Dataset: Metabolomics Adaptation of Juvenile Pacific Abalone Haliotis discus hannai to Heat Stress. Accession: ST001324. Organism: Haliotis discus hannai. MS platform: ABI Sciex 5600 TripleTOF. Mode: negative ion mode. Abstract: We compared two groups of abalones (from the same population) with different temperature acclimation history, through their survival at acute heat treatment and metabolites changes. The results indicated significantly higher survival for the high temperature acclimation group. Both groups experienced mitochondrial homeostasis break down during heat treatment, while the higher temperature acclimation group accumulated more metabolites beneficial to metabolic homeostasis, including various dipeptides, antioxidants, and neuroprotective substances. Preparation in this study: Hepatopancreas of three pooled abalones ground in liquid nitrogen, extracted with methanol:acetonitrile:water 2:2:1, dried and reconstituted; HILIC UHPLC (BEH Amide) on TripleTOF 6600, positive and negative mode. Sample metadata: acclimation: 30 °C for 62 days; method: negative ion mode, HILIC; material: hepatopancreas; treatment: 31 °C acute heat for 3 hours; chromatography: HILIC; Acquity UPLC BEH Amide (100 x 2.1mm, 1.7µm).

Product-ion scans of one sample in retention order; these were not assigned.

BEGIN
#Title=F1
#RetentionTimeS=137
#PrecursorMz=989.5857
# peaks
137.994 = 0.06
208.028 = 0.06
255.220 = 0.06
283.946 = 0.06
311.161 = 0.06
446.885 = 0.06
483.270 = 1.00
499.248 = 0.12
505.308 = 0.12
543.392 = 0.06
635.199 = 0.12
659.255 = 0.06
826.554 = 0.12
850.448 = 0.06
881.934 = 0.06
900.299 = 0.06
900.607 = 0.24
986.429 = 0.12
END

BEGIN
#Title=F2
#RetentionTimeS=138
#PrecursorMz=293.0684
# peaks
41.996 = 0.17
61.986 = 0.09
71.009 = 0.17
78.921 = 0.09
79.960 = 0.09
80.919 = 0.09
83.051 = 0.17
94.980 = 0.09
96.007 = 0.09
96.964 = 0.17
113.015 = 0.09
115.036 = 0.09
122.971 = 0.53
192.111 = 0.17
220.148 = 0.96
221.154 = 1.00
236.105 = 0.60
257.069 = 0.17
END

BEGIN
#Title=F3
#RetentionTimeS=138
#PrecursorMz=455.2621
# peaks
59.011 = 0.04
61.989 = 0.09
78.954 = 0.04
79.956 = 0.04
80.915 = 0.09
122.976 = 0.13
124.974 = 0.04
137.992 = 0.09
152.992 = 0.18
171.003 = 0.04
227.028 = 0.04
227.203 = 1.00
257.118 = 0.04
287.054 = 0.04
311.174 = 0.04
326.223 = 0.04
339.187 = 0.04
411.143 = 0.04
END

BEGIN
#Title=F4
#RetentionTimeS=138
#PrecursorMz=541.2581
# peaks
61.989 = 0.04
122.978 = 0.48
137.987 = 0.04
152.997 = 0.04
156.968 = 0.04
166.018 = 0.04
170.040 = 0.04
197.097 = 0.04
207.014 = 0.04
210.955 = 0.04
227.203 = 0.08
245.044 = 0.04
255.229 = 0.31
257.064 = 0.04
313.197 = 0.04
327.231 = 0.08
455.248 = 0.08
483.267 = 1.00
END

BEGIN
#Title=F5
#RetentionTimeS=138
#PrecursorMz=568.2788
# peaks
61.988 = 0.08
78.956 = 0.03
122.976 = 0.05
126.900 = 0.03
139.978 = 0.03
153.004 = 0.03
155.023 = 0.03
227.030 = 0.08
228.037 = 0.05
237.979 = 0.05
245.050 = 0.03
255.229 = 0.26
267.019 = 0.11
268.055 = 0.05
340.210 = 0.05
483.273 = 1.00
506.272 = 0.05
550.237 = 0.05
END

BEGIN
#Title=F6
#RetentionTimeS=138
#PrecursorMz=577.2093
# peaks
59.012 = 0.15
61.988 = 0.03
79.960 = 0.06
81.955 = 0.06
96.961 = 0.03
122.974 = 1.00
123.980 = 0.15
124.973 = 0.69
137.985 = 0.06
140.988 = 0.03
255.227 = 0.06
275.198 = 0.06
301.222 = 0.06
483.273 = 0.15
503.124 = 0.12
505.210 = 0.06
520.155 = 0.06
568.266 = 0.06
END

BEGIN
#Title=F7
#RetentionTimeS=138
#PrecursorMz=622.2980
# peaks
79.957 = 0.02
80.964 = 0.05
137.985 = 1.00
483.267 = 0.10
577.178 = 0.06
END

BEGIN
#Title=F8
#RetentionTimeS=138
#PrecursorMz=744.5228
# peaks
122.974 = 0.26
137.989 = 1.00
238.018 = 0.13
255.234 = 0.13
325.218 = 0.38
483.270 = 0.64
484.256 = 0.26
486.271 = 0.13
534.262 = 0.11
540.076 = 0.11
541.386 = 0.11
546.180 = 0.11
555.282 = 0.11
563.365 = 0.11
581.213 = 0.13
583.196 = 0.13
634.409 = 0.13
684.424 = 0.13
END

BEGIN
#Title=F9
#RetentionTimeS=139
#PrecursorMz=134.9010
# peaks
64.022 = 0.17
65.014 = 0.20
65.999 = 0.17
76.970 = 0.40
79.960 = 0.40
80.966 = 0.17
83.935 = 0.17
93.036 = 0.40
95.958 = 0.17
99.928 = 1.00
107.973 = 0.20
120.022 = 0.17
END

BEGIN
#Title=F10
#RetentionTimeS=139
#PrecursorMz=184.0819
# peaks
41.008 = 0.43
41.998 = 1.00
61.990 = 0.43
65.020 = 0.43
66.035 = 0.43
68.015 = 0.43
73.040 = 0.43
76.025 = 0.43
79.961 = 0.43
83.050 = 0.43
84.044 = 0.43
93.969 = 0.43
94.980 = 0.43
96.961 = 0.50
97.069 = 1.00
99.058 = 0.43
116.925 = 0.43
125.955 = 0.43
END

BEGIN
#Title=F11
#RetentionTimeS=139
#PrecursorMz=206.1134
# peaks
40.019 = 0.03
41.005 = 0.03
42.000 = 0.05
58.031 = 0.03
59.015 = 0.08
61.993 = 0.05
71.016 = 0.05
79.957 = 1.00
80.968 = 0.40
85.026 = 0.05
98.024 = 0.13
106.980 = 0.08
107.978 = 0.05
124.011 = 0.10
125.009 = 0.05
136.007 = 0.72
150.027 = 0.08
178.017 = 0.13
END

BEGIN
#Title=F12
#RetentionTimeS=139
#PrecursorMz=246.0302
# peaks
59.020 = 0.33
61.993 = 0.33
66.034 = 0.67
79.961 = 0.67
80.964 = 1.00
94.980 = 0.33
98.954 = 0.33
111.022 = 0.67
117.033 = 0.33
120.022 = 0.33
122.976 = 0.33
124.008 = 0.67
125.013 = 0.33
136.031 = 0.33
138.061 = 0.67
149.028 = 0.67
189.019 = 0.67
215.032 = 0.67
END

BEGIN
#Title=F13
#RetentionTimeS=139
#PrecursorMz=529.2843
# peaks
61.989 = 0.04
122.976 = 0.10
137.984 = 0.04
152.993 = 0.10
183.014 = 0.04
227.034 = 0.12
227.203 = 0.04
245.037 = 0.06
257.222 = 0.19
301.212 = 1.00
311.166 = 0.10
336.294 = 0.04
455.215 = 0.04
527.620 = 0.04
END

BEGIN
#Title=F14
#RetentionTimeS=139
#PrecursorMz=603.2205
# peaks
61.989 = 0.75
79.958 = 0.25
96.957 = 0.25
122.971 = 0.50
152.997 = 0.50
304.237 = 0.50
457.241 = 0.50
458.221 = 0.50
483.168 = 0.75
499.185 = 0.50
500.187 = 0.50
515.202 = 0.50
527.168 = 1.00
531.209 = 0.50
544.175 = 0.50
555.282 = 1.00
559.210 = 1.00
567.264 = 0.50
END

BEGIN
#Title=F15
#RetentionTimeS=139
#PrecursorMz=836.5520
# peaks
122.978 = 0.14
137.980 = 0.14
227.201 = 0.14
303.230 = 0.42
339.190 = 0.14
351.932 = 0.14
458.245 = 0.14
483.279 = 0.56
484.268 = 0.42
489.226 = 0.14
515.205 = 0.14
528.218 = 0.14
715.421 = 0.28
716.417 = 0.28
751.429 = 0.28
774.481 = 1.00
777.413 = 0.28
784.494 = 0.28
END

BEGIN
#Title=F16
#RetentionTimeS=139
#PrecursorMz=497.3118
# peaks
79.958 = 0.11
122.974 = 0.52
126.908 = 0.16
138.984 = 0.16
140.989 = 0.11
153.000 = 0.11
195.005 = 0.16
203.182 = 0.16
213.017 = 0.11
227.042 = 0.11
257.226 = 0.22
269.246 = 0.44
283.252 = 0.72
301.220 = 1.00
303.225 = 0.22
304.229 = 0.33
451.328 = 0.16
479.286 = 0.46
END

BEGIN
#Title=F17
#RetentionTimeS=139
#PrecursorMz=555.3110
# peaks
59.012 = 1.00
61.991 = 0.50
122.976 = 1.00
124.968 = 0.25
137.984 = 0.50
139.982 = 0.50
140.986 = 0.25
152.993 = 0.25
171.002 = 0.50
225.001 = 0.50
255.236 = 0.50
269.262 = 0.50
277.213 = 0.50
301.224 = 0.50
479.280 = 0.50
495.327 = 0.50
497.218 = 0.50
519.238 = 0.50
END

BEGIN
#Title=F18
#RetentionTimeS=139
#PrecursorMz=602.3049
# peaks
61.993 = 0.07
99.006 = 0.07
122.979 = 0.20
123.972 = 0.07
137.982 = 0.07
140.988 = 0.13
152.995 = 1.00
171.013 = 0.13
195.007 = 0.07
223.995 = 0.13
291.939 = 0.13
457.232 = 0.62
484.274 = 0.13
499.248 = 0.13
526.182 = 0.13
555.282 = 0.36
566.200 = 0.13
584.272 = 0.13
END

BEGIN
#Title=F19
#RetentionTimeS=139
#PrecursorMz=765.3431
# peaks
79.955 = 0.02
80.964 = 0.02
122.974 = 0.08
123.968 = 0.02
124.954 = 0.02
137.984 = 0.02
227.203 = 0.04
243.002 = 0.02
255.045 = 0.04
281.024 = 1.00
457.235 = 0.04
483.267 = 0.15
509.264 = 0.04
644.423 = 0.04
690.488 = 0.04
691.500 = 0.18
703.469 = 0.06
705.301 = 0.04
END

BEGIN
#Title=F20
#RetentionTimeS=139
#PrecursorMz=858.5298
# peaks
122.974 = 0.40
137.989 = 0.27
206.000 = 0.13
281.031 = 0.27
373.108 = 0.13
374.145 = 0.40
480.290 = 0.13
483.279 = 1.00
484.271 = 0.54
485.246 = 0.13
509.289 = 0.13
691.523 = 0.27
729.461 = 0.27
783.499 = 0.27
784.529 = 0.83
798.510 = 0.27
808.532 = 0.27
814.533 = 0.40
END

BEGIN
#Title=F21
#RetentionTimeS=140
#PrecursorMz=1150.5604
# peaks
180.995 = 0.21
451.254 = 0.21
483.279 = 1.00
484.274 = 0.50
485.267 = 0.21
487.654 = 0.21
492.401 = 0.21
509.296 = 0.21
568.245 = 0.21
569.170 = 0.21
644.266 = 0.75
666.335 = 0.25
781.486 = 0.21
784.510 = 0.75
858.252 = 0.25
858.400 = 0.25
858.561 = 0.25
989.530 = 0.25
END

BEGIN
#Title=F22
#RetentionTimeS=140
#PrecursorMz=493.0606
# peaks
61.987 = 0.05
79.961 = 0.05
94.980 = 0.10
122.976 = 1.00
153.009 = 0.05
163.003 = 0.05
205.011 = 0.10
219.034 = 0.05
233.002 = 0.05
247.023 = 0.16
259.024 = 0.16
269.011 = 0.05
419.046 = 0.10
431.063 = 0.10
447.037 = 0.16
449.066 = 0.21
465.042 = 0.10
475.029 = 0.10
END

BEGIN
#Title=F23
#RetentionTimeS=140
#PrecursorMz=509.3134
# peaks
152.997 = 0.06
227.030 = 0.02
281.246 = 1.00
END

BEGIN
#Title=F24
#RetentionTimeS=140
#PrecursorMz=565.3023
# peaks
152.993 = 0.07
227.032 = 0.13
255.231 = 0.31
281.248 = 0.45
483.273 = 1.00
509.287 = 0.21
547.235 = 0.02
END

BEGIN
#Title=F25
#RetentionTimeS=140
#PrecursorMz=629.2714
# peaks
79.961 = 0.03
80.915 = 0.03
94.980 = 0.03
122.976 = 0.46
152.992 = 0.04
227.034 = 0.03
255.227 = 0.24
456.229 = 0.03
483.276 = 1.00
485.280 = 0.03
539.224 = 0.03
547.258 = 0.03
563.235 = 0.03
565.268 = 0.04
END

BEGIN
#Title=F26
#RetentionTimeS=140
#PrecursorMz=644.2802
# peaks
80.966 = 0.04
137.984 = 0.90
152.993 = 0.03
192.022 = 0.03
227.026 = 0.03
255.231 = 0.18
483.276 = 1.00
629.259 = 0.04
END

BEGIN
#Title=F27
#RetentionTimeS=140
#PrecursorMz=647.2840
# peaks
79.957 = 0.09
119.976 = 0.09
122.978 = 0.23
124.973 = 0.05
137.987 = 0.14
140.986 = 0.72
163.010 = 0.05
183.100 = 0.05
195.007 = 0.05
206.008 = 0.05
255.227 = 0.18
457.223 = 0.05
483.273 = 1.00
484.268 = 0.09
485.293 = 0.05
629.224 = 0.09
644.245 = 0.78
644.380 = 0.09
END

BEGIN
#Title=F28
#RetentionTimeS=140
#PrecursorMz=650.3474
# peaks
79.956 = 0.12
94.979 = 0.04
106.978 = 0.08
122.978 = 0.51
137.984 = 0.04
166.016 = 1.00
198.029 = 0.04
255.234 = 0.08
272.055 = 0.04
301.205 = 0.04
351.163 = 0.04
483.286 = 0.27
484.287 = 0.04
568.249 = 0.20
574.160 = 0.04
618.302 = 0.04
632.238 = 0.04
647.230 = 0.08
END

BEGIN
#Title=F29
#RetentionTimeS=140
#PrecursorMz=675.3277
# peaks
61.987 = 0.03
122.979 = 0.03
124.010 = 0.07
129.020 = 0.14
166.011 = 0.07
191.016 = 0.60
206.010 = 0.03
227.030 = 0.03
255.236 = 0.07
256.236 = 0.03
358.873 = 0.03
483.270 = 1.00
484.281 = 0.10
485.277 = 0.07
486.278 = 0.07
563.212 = 0.07
595.248 = 0.07
607.191 = 0.03
END

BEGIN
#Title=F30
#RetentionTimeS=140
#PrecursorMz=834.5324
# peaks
122.964 = 0.09
137.992 = 0.09
191.028 = 0.09
301.237 = 0.09
324.061 = 0.09
325.198 = 0.09
349.107 = 0.09
350.021 = 0.09
483.273 = 1.00
484.293 = 0.09
509.283 = 0.17
675.275 = 0.09
675.388 = 0.09
687.435 = 0.09
760.533 = 0.34
774.490 = 0.17
775.429 = 0.26
782.477 = 0.09
END

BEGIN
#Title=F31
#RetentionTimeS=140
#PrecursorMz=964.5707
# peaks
122.973 = 0.40
133.045 = 0.17
137.989 = 0.17
180.993 = 0.17
184.984 = 0.17
200.002 = 0.17
219.983 = 0.17
273.118 = 0.17
301.220 = 0.17
326.997 = 0.17
329.245 = 0.17
480.115 = 0.20
483.258 = 0.80
484.275 = 0.40
760.510 = 0.60
786.476 = 0.20
834.483 = 1.00
846.527 = 0.20
END

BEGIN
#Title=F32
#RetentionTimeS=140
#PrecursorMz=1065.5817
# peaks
137.984 = 0.08
205.039 = 0.08
217.025 = 0.08
233.040 = 0.08
271.993 = 0.08
293.047 = 0.08
339.234 = 0.08
480.029 = 0.08
480.281 = 0.08
482.421 = 0.08
482.859 = 0.08
483.267 = 0.84
484.293 = 0.09
485.231 = 0.09
580.248 = 0.09
581.243 = 1.00
964.437 = 0.09
1005.500 = 0.47
END

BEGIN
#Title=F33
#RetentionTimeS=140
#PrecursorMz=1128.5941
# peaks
112.983 = 0.03
137.975 = 0.04
198.124 = 0.03
327.107 = 0.03
388.137 = 0.03
401.456 = 0.03
407.317 = 0.03
483.258 = 0.18
484.284 = 0.07
563.215 = 0.04
581.233 = 0.11
642.221 = 0.04
644.245 = 1.00
644.473 = 0.04
645.244 = 0.07
646.137 = 0.04
1005.495 = 0.07
1065.516 = 0.14
END

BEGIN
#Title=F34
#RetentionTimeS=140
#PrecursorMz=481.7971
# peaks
61.988 = 0.17
106.040 = 0.17
111.048 = 0.17
116.075 = 0.17
117.934 = 0.17
122.978 = 1.00
124.004 = 0.17
126.898 = 0.17
133.026 = 0.17
136.085 = 0.17
136.893 = 0.17
137.994 = 0.20
152.997 = 0.40
245.063 = 0.20
253.224 = 0.60
254.227 = 0.40
410.229 = 0.20
463.283 = 0.20
END

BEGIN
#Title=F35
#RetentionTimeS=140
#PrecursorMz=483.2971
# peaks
152.995 = 0.26
227.034 = 0.08
245.044 = 0.07
255.245 = 1.00
END

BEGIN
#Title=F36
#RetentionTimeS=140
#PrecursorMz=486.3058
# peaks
152.993 = 0.04
255.236 = 1.00
256.231 = 0.06
257.238 = 0.03
258.237 = 0.03
483.270 = 0.52
END

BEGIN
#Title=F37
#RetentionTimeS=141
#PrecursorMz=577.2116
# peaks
59.015 = 0.11
79.957 = 0.06
94.983 = 0.06
96.956 = 0.03
122.978 = 0.69
123.977 = 0.18
124.971 = 1.00
127.039 = 0.03
137.984 = 0.03
152.992 = 0.03
206.008 = 0.06
255.238 = 0.11
256.234 = 0.27
257.249 = 0.08
258.237 = 0.11
399.091 = 0.03
484.773 = 0.03
486.278 = 0.36
END

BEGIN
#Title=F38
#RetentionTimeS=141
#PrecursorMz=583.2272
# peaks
78.959 = 0.21
96.961 = 0.14
116.931 = 0.21
152.997 = 0.21
172.955 = 0.42
178.878 = 0.35
179.889 = 0.21
227.032 = 0.35
236.922 = 1.00
255.229 = 0.28
409.234 = 0.21
475.155 = 0.72
492.155 = 0.50
535.175 = 0.58
547.179 = 0.60
565.188 = 0.21
577.182 = 0.35
581.369 = 0.21
END

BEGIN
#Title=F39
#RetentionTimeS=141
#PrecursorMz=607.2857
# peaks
79.955 = 0.04
94.982 = 0.02
122.976 = 1.00
END

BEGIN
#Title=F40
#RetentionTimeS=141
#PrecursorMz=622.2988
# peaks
79.956 = 0.04
80.964 = 0.05
122.976 = 0.14
137.985 = 1.00
483.264 = 0.14
END

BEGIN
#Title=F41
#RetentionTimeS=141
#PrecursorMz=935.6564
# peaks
137.985 = 0.15
451.242 = 0.09
483.267 = 1.00
END

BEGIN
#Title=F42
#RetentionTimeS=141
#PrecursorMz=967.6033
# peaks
483.270 = 1.00
END

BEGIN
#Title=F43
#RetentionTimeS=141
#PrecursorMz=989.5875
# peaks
483.273 = 1.00
END

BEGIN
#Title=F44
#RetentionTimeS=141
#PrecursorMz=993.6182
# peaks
255.227 = 0.02
483.279 = 0.47
484.284 = 0.02
485.265 = 0.02
509.280 = 0.40
986.456 = 0.02
989.526 = 1.00
END

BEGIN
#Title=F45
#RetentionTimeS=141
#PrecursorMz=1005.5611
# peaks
122.987 = 0.04
152.993 = 0.04
255.240 = 0.04
409.239 = 0.03
422.843 = 0.03
436.998 = 0.03
451.977 = 0.03
483.267 = 1.00
484.253 = 0.04
509.283 = 0.14
521.168 = 0.04
608.175 = 0.03
758.438 = 0.04
767.256 = 0.07
987.498 = 0.04
989.526 = 0.04
993.557 = 0.07
1002.330 = 0.04
END

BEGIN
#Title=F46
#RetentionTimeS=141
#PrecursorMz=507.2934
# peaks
59.021 = 0.03
61.992 = 0.02
72.993 = 0.02
78.955 = 0.03
79.957 = 0.02
122.975 = 0.18
148.037 = 0.03
153.000 = 0.08
163.001 = 0.02
171.013 = 0.03
195.007 = 0.03
227.040 = 0.08
229.048 = 0.03
245.057 = 0.03
278.218 = 0.03
279.234 = 1.00
399.249 = 0.03
479.029 = 0.03
END

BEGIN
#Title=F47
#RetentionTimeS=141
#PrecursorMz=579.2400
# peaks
59.010 = 0.07
79.957 = 0.07
122.975 = 1.00
124.970 = 0.14
126.903 = 0.65
137.987 = 0.14
152.992 = 0.07
227.032 = 0.07
242.987 = 0.07
245.048 = 0.07
255.243 = 0.07
279.227 = 0.27
284.989 = 0.14
297.044 = 0.07
313.195 = 0.07
374.195 = 0.07
483.258 = 0.27
507.272 = 0.14
END

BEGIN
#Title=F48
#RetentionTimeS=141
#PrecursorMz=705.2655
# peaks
79.956 = 0.16
94.979 = 0.24
122.982 = 1.00
137.984 = 0.16
140.986 = 0.16
181.012 = 0.16
220.031 = 0.24
221.021 = 0.24
351.218 = 0.16
371.170 = 0.16
427.197 = 0.16
483.270 = 0.24
484.278 = 0.16
485.283 = 0.16
541.223 = 0.16
579.179 = 0.16
581.210 = 0.16
645.316 = 0.16
END

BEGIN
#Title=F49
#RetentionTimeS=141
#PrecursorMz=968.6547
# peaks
483.270 = 0.92
484.272 = 1.00
END

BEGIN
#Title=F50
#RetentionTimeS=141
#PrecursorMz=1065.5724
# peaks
483.273 = 1.00
484.269 = 0.72
485.274 = 0.03
581.237 = 0.28
767.252 = 0.03
968.557 = 0.03
1005.496 = 0.07
END

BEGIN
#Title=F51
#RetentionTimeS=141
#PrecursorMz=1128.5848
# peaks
207.957 = 0.04
254.987 = 0.04
281.922 = 0.04
297.100 = 0.04
298.956 = 0.04
323.922 = 0.04
324.034 = 0.04
359.982 = 0.04
460.070 = 0.04
483.261 = 0.20
484.275 = 0.05
581.169 = 0.05
644.245 = 1.00
645.216 = 0.05
989.473 = 0.05
1005.482 = 0.05
1065.471 = 0.15
1068.592 = 0.10
END

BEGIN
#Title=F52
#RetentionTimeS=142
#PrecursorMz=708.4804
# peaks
59.014 = 0.03
61.989 = 0.07
122.978 = 0.24
124.973 = 0.03
136.012 = 0.03
137.987 = 0.08
139.980 = 0.03
162.030 = 0.03
171.094 = 0.03
189.120 = 0.03
199.130 = 0.10
206.016 = 0.08
224.023 = 1.00
227.195 = 0.19
483.279 = 0.05
505.248 = 0.05
634.403 = 0.95
648.407 = 0.26
END

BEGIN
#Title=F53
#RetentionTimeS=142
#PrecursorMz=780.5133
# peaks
122.973 = 0.29
137.992 = 0.17
216.027 = 0.11
227.210 = 0.11
267.198 = 0.17
311.186 = 0.17
313.200 = 0.11
315.165 = 0.11
333.181 = 0.11
391.222 = 0.11
483.267 = 0.23
486.290 = 0.57
577.469 = 0.23
659.454 = 0.23
706.500 = 0.35
718.541 = 0.17
730.517 = 0.17
762.472 = 1.00
END

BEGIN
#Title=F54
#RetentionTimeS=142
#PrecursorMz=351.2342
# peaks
57.035 = 0.04
59.015 = 0.03
69.034 = 0.17
71.014 = 0.03
85.029 = 0.19
97.026 = 0.10
109.066 = 0.03
111.080 = 0.12
114.027 = 0.03
122.976 = 0.03
127.077 = 0.28
137.059 = 0.03
151.113 = 0.03
155.071 = 1.00
157.086 = 0.05
163.114 = 0.03
177.131 = 0.04
205.122 = 0.03
END

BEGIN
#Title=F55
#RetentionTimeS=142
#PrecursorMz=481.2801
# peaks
122.973 = 0.05
152.992 = 0.09
155.069 = 0.05
227.034 = 0.03
245.039 = 0.05
253.217 = 1.00
463.281 = 0.03
END

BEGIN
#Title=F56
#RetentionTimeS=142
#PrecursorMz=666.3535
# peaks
119.982 = 0.10
122.976 = 0.20
126.903 = 0.10
137.986 = 0.10
152.997 = 0.10
245.050 = 0.10
253.217 = 1.00
255.223 = 0.20
387.994 = 0.20
463.287 = 0.10
481.135 = 0.10
481.271 = 0.20
483.264 = 0.99
484.278 = 0.10
495.328 = 0.10
505.242 = 0.10
529.282 = 0.20
604.380 = 0.20
END

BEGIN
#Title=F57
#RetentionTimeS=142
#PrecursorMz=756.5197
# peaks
61.989 = 0.33
122.976 = 0.33
271.074 = 0.67
272.065 = 0.33
303.060 = 0.33
311.182 = 1.00
337.242 = 0.67
483.286 = 1.00
553.394 = 0.33
568.193 = 0.33
617.279 = 0.67
652.250 = 0.33
666.042 = 0.33
666.267 = 0.33
682.419 = 0.67
694.398 = 0.33
704.478 = 0.33
712.287 = 0.33
END

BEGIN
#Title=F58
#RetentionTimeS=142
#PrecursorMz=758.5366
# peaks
267.191 = 0.48
293.170 = 0.30
311.182 = 1.00
464.310 = 0.30
756.130 = 0.30
756.489 = 0.30
END

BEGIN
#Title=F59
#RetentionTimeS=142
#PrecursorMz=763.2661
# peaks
122.978 = 0.03
293.184 = 0.03
311.164 = 0.05
483.268 = 0.05
617.268 = 0.03
689.456 = 0.03
714.254 = 0.03
758.496 = 1.00
END

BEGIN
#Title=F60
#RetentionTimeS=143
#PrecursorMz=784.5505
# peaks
61.988 = 0.29
137.984 = 0.67
267.198 = 0.33
298.959 = 0.33
299.968 = 0.29
303.189 = 0.29
311.196 = 1.00
490.228 = 0.33
689.401 = 0.33
702.238 = 0.33
710.503 = 0.67
732.505 = 0.33
740.465 = 0.33
752.486 = 0.67
763.288 = 0.33
763.408 = 0.33
766.467 = 0.33
782.053 = 0.33
END

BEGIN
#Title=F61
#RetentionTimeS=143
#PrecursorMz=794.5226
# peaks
122.975 = 0.12
204.036 = 0.06
255.236 = 0.06
311.164 = 0.06
475.094 = 0.06
483.252 = 0.06
484.275 = 0.06
490.200 = 0.06
673.429 = 0.06
710.413 = 0.06
720.532 = 0.12
732.388 = 0.06
732.585 = 0.06
734.309 = 0.06
734.469 = 0.06
735.445 = 0.06
744.554 = 0.18
784.519 = 1.00
END

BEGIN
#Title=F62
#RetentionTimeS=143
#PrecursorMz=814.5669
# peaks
122.986 = 0.17
137.982 = 0.17
275.189 = 0.17
277.221 = 0.34
281.244 = 0.51
293.172 = 0.68
325.193 = 0.17
367.236 = 0.17
461.196 = 0.17
478.291 = 0.17
667.440 = 0.34
694.465 = 0.34
738.436 = 0.34
740.522 = 1.00
752.529 = 0.51
755.454 = 0.68
764.527 = 0.51
794.485 = 0.68
END

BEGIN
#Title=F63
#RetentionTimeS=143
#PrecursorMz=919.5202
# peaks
122.975 = 0.13
137.984 = 1.00
139.990 = 0.06
146.958 = 0.06
308.996 = 0.06
483.277 = 0.13
484.263 = 0.06
517.240 = 0.06
730.377 = 0.06
740.472 = 0.13
755.469 = 0.06
756.481 = 0.13
758.508 = 0.06
772.431 = 0.06
780.506 = 0.06
782.434 = 0.06
811.990 = 0.06
814.535 = 0.86
END

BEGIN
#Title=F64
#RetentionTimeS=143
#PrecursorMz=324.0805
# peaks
61.992 = 0.11
79.957 = 1.00
80.971 = 0.11
93.975 = 0.11
94.990 = 0.11
98.028 = 0.11
106.984 = 0.32
110.026 = 0.22
114.014 = 0.11
121.996 = 0.11
122.976 = 0.54
124.008 = 0.22
144.068 = 0.22
216.023 = 0.22
251.046 = 0.43
280.073 = 0.43
282.022 = 0.22
307.036 = 0.54
END

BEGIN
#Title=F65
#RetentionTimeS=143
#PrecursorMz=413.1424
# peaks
59.014 = 0.04
61.989 = 0.02
79.956 = 0.09
94.982 = 0.12
122.976 = 1.00
END

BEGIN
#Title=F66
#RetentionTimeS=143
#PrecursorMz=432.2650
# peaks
59.016 = 0.07
61.988 = 1.00
62.932 = 0.03
94.978 = 0.04
122.975 = 0.11
137.989 = 0.04
189.075 = 0.04
224.031 = 0.04
242.103 = 0.04
263.120 = 0.03
268.274 = 0.03
271.083 = 0.03
279.056 = 0.03
293.035 = 0.04
332.000 = 0.04
352.241 = 0.07
370.256 = 0.04
388.149 = 0.04
END

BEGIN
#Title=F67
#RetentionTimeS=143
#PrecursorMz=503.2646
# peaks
61.988 = 0.30
78.958 = 0.07
122.978 = 0.30
137.994 = 0.07
152.994 = 0.22
171.004 = 0.07
227.036 = 0.07
231.208 = 0.07
245.048 = 0.07
275.205 = 1.00
307.265 = 0.07
311.142 = 0.07
325.163 = 0.07
351.213 = 0.07
364.028 = 0.07
396.099 = 0.07
399.218 = 0.07
465.300 = 0.15
END

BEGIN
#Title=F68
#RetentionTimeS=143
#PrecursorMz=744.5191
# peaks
122.968 = 0.12
140.010 = 0.12
267.194 = 0.25
275.198 = 0.37
293.167 = 0.25
311.184 = 1.00
385.098 = 0.12
389.251 = 0.12
420.454 = 0.12
450.276 = 0.12
483.277 = 0.12
503.232 = 0.25
516.262 = 0.11
662.435 = 0.12
670.402 = 0.25
684.388 = 0.12
700.224 = 0.12
742.183 = 0.25
END

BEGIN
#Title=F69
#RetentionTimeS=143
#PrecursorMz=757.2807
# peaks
122.968 = 0.08
311.182 = 0.15
450.297 = 0.08
483.243 = 0.08
484.201 = 0.08
512.183 = 0.15
561.227 = 0.08
577.155 = 0.08
601.181 = 0.08
618.260 = 0.15
633.193 = 0.08
653.222 = 0.15
675.414 = 0.15
681.245 = 0.23
682.367 = 0.08
683.425 = 0.08
713.266 = 0.08
744.489 = 1.00
END

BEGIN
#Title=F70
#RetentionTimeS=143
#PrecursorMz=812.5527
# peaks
122.976 = 0.12
124.971 = 0.12
137.990 = 0.12
263.953 = 0.12
279.232 = 0.48
389.146 = 0.12
506.228 = 0.12
653.205 = 0.12
681.226 = 0.12
727.433 = 0.12
730.415 = 0.12
735.479 = 0.12
738.500 = 1.00
750.444 = 0.12
752.478 = 0.12
753.400 = 0.12
757.278 = 0.12
757.487 = 0.24
END

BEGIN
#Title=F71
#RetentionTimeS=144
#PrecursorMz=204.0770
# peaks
43.020 = 0.29
46.002 = 0.29
58.033 = 0.29
59.016 = 0.67
61.989 = 0.29
68.012 = 0.29
72.012 = 0.29
72.996 = 0.29
74.988 = 0.33
79.961 = 0.67
96.005 = 0.33
100.042 = 1.00
118.965 = 0.33
128.050 = 0.33
130.068 = 0.33
142.063 = 0.33
158.064 = 0.67
186.033 = 0.33
END

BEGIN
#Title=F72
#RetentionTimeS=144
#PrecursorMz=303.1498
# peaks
59.015 = 0.25
61.987 = 0.25
79.961 = 0.75
94.979 = 0.50
96.959 = 0.25
119.036 = 0.25
119.944 = 0.25
122.065 = 0.50
122.976 = 1.00
124.973 = 0.25
125.094 = 0.25
129.092 = 0.25
134.057 = 0.25
141.986 = 0.25
163.060 = 1.00
177.060 = 0.50
273.127 = 0.50
285.124 = 0.50
END

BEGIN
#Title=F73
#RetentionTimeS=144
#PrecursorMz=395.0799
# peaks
59.017 = 0.40
61.985 = 0.40
79.957 = 0.40
80.966 = 0.40
87.009 = 0.40
94.987 = 0.20
122.975 = 1.00
134.046 = 0.40
137.985 = 0.80
140.988 = 0.20
152.992 = 0.20
161.044 = 0.20
163.042 = 0.20
165.022 = 0.20
171.039 = 0.20
183.091 = 0.20
276.029 = 0.40
311.169 = 0.40
END

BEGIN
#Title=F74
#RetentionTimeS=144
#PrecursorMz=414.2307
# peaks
41.998 = 0.06
61.988 = 0.98
79.959 = 0.13
80.957 = 0.07
94.976 = 0.13
122.975 = 1.00
123.980 = 0.20
127.046 = 0.07
137.981 = 0.07
165.011 = 0.06
171.074 = 0.06
205.029 = 0.07
223.979 = 0.07
271.071 = 0.06
316.124 = 0.07
338.153 = 0.07
352.022 = 0.07
396.057 = 0.07
END
